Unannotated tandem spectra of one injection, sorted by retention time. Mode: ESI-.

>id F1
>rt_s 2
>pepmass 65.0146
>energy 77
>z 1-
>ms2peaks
64.007/3% | 65.015/100%
END

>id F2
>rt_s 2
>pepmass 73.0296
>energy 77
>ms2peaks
73.030/100%
END

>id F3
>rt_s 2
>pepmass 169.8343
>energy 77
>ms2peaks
132.868/34% | 134.866/100% | 169.834/24%
END

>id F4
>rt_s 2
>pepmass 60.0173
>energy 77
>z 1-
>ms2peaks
59.985/5% | 60.017/100%
END

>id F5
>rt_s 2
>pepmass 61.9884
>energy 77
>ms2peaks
45.994/8% | 61.988/100%
END

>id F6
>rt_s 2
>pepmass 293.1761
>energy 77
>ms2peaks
71.014/5% | 106.041/14% | 114.937/5% | 192.116/8%
194.974/15% | 203.870/8% | 220.147/51% | 221.155/100%
236.106/61% | 274.882/8%
END

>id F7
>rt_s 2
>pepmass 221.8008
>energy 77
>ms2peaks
123.902/100% | 221.801/12%
END

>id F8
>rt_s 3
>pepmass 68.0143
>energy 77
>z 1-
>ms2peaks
50.004/76% | 68.014/100%
END

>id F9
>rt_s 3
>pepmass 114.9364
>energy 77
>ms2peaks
73.041/6% | 97.932/2% | 114.936/100%
END

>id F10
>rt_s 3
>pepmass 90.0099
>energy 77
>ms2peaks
42.996/4% | 90.010/100%
END

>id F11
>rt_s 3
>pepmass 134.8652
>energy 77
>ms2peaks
65.999/1% | 99.926/1% | 134.866/100%
END

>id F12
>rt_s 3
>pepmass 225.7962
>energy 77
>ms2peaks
123.902/26% | 125.900/100% | 127.898/26% | 225.796/17%
END

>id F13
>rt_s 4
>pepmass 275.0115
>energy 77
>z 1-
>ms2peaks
106.041/100% | 275.012/6%
END

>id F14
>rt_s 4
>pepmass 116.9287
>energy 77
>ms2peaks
87.938/3% | 90.010/19% | 90.017/4% | 99.926/47%
116.928/100%
END

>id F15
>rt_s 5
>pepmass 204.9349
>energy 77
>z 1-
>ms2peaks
65.015/10% | 83.025/5% | 107.037/100% | 121.053/6%
204.935/8%
END

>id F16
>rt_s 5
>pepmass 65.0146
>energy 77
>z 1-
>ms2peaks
64.007/4% | 65.015/100%
END

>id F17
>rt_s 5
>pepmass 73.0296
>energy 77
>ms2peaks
63.064/1% | 73.030/100%
END

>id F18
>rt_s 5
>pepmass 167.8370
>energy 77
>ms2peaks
132.868/100% | 167.837/12%
END

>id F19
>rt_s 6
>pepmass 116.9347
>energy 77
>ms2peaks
65.014/4% | 90.010/30% | 99.926/50% | 116.935/100%
END

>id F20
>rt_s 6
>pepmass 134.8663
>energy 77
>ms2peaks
65.015/1% | 65.998/1% | 82.041/1% | 93.046/1%
99.926/1% | 120.044/1% | 134.866/100%
END

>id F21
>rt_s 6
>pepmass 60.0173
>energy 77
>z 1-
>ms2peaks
59.985/4% | 60.017/100%
END

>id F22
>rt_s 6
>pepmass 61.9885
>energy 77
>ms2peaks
45.994/7% | 61.988/100%
END

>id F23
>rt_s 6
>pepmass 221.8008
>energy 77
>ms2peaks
123.902/100% | 221.800/12%
END

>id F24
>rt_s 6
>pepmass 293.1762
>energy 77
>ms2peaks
71.014/6% | 96.960/5% | 106.041/7% | 192.116/10%
194.974/15% | 220.147/47% | 221.155/100% | 236.106/51%
274.881/9% | 293.179/6%
END

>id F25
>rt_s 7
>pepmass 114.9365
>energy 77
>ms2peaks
73.041/8% | 74.005/1% | 97.932/2% | 105.062/1%
114.936/100%
END

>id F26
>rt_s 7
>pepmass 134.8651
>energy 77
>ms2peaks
65.015/1% | 93.046/1% | 99.926/1% | 134.866/100%
END

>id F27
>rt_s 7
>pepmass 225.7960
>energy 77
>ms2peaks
123.902/22% | 125.900/100% | 127.897/23% | 225.797/12%
END

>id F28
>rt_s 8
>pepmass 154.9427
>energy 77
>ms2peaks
66.010/100% | 76.970/5% | 151.160/4% | 154.946/26%
END

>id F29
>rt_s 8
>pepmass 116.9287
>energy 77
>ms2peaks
50.895/2% | 67.047/2% | 90.010/10% | 95.041/2%
99.926/49% | 116.929/100%
END

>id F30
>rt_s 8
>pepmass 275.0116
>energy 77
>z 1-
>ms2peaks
106.041/100% | 275.013/9%
END

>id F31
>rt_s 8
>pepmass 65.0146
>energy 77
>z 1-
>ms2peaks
64.007/3% | 65.015/100%
END

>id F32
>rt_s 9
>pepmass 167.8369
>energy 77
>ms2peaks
132.868/100% | 167.837/14%
END

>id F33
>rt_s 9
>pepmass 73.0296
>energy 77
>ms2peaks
72.993/1% | 73.030/100%
END

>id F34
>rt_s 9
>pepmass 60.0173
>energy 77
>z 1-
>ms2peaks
59.985/6% | 60.017/100%
END

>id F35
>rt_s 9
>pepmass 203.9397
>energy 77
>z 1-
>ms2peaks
106.041/100% | 114.936/89% | 125.901/5% | 203.940/9%
END

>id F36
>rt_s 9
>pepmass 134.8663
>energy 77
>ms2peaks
41.015/1% | 45.899/1% | 50.022/1% | 65.999/1%
99.926/1% | 134.866/100%
END

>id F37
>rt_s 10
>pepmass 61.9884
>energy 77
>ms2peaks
45.994/10% | 61.988/100%
END

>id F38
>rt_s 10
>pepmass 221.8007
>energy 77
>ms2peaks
61.989/6% | 123.902/100% | 221.800/14%
END

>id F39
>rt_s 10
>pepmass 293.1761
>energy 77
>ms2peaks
71.014/5% | 96.960/5% | 106.042/8% | 192.117/6%
193.161/4% | 194.974/10% | 220.147/52% | 221.155/100%
236.106/59% | 274.880/6%
END

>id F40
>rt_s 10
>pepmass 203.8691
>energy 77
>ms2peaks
106.041/100% | 114.936/95%
END

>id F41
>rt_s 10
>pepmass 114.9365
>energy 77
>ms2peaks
41.999/1% | 56.928/1% | 71.051/1% | 73.041/8%
83.072/1% | 114.936/100%
END

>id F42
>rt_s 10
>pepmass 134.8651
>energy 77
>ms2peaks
93.046/1% | 115.927/1% | 134.866/100%
END

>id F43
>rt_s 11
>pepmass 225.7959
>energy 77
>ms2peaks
123.902/28% | 125.900/100% | 127.897/25% | 225.796/16%
END

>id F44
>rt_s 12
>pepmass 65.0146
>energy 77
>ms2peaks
64.007/3% | 65.015/100%
END

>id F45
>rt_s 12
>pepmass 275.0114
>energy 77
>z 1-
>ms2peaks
65.015/4% | 106.041/100%
END

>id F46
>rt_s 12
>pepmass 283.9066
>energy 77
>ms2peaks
66.010/7% | 106.041/54% | 114.936/39% | 194.952/8%
194.974/100%
END

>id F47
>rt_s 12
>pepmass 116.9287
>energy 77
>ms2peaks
65.015/4% | 90.010/18% | 99.926/45% | 116.929/100%
END

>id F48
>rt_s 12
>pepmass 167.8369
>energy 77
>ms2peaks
132.868/100% | 167.837/12%
END

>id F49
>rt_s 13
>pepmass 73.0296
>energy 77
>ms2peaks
73.030/100%
END

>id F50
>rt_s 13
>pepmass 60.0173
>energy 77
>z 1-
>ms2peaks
59.985/4% | 60.017/100%
END

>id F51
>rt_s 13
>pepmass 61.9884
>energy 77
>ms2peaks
45.994/9% | 61.988/100%
END

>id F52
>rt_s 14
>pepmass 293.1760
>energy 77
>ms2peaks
71.014/7% | 106.041/9% | 123.902/6% | 192.116/6%
194.974/15% | 220.147/52% | 221.155/100% | 236.105/61%
274.881/9% | 293.179/8%
END

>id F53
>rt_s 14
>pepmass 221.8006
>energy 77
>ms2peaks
61.988/5% | 123.902/100% | 221.801/11%
END

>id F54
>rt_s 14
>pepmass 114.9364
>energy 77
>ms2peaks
41.999/2% | 73.041/9% | 112.996/2% | 114.936/100%
END

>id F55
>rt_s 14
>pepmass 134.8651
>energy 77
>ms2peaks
60.946/1% | 65.015/1% | 65.998/1% | 82.041/1%
99.926/2% | 134.866/100%
END

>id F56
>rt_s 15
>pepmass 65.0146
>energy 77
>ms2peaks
64.007/2% | 65.015/100%
END

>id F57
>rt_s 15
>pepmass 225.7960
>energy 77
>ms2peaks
123.902/25% | 125.900/100% | 127.898/25% | 225.796/19%
END

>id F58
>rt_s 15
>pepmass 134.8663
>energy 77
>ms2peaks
46.976/1% | 61.073/1% | 65.999/1% | 72.056/1%
99.926/2% | 134.866/100%
END

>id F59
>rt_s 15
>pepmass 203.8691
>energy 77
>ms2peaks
106.041/89% | 114.936/100% | 123.903/7% | 125.900/6%
182.824/6% | 203.868/6%
END

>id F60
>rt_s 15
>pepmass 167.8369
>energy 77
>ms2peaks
132.868/100% | 167.837/16%
END

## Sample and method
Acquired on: Thermo Orbitrap Exploris 240
Sample: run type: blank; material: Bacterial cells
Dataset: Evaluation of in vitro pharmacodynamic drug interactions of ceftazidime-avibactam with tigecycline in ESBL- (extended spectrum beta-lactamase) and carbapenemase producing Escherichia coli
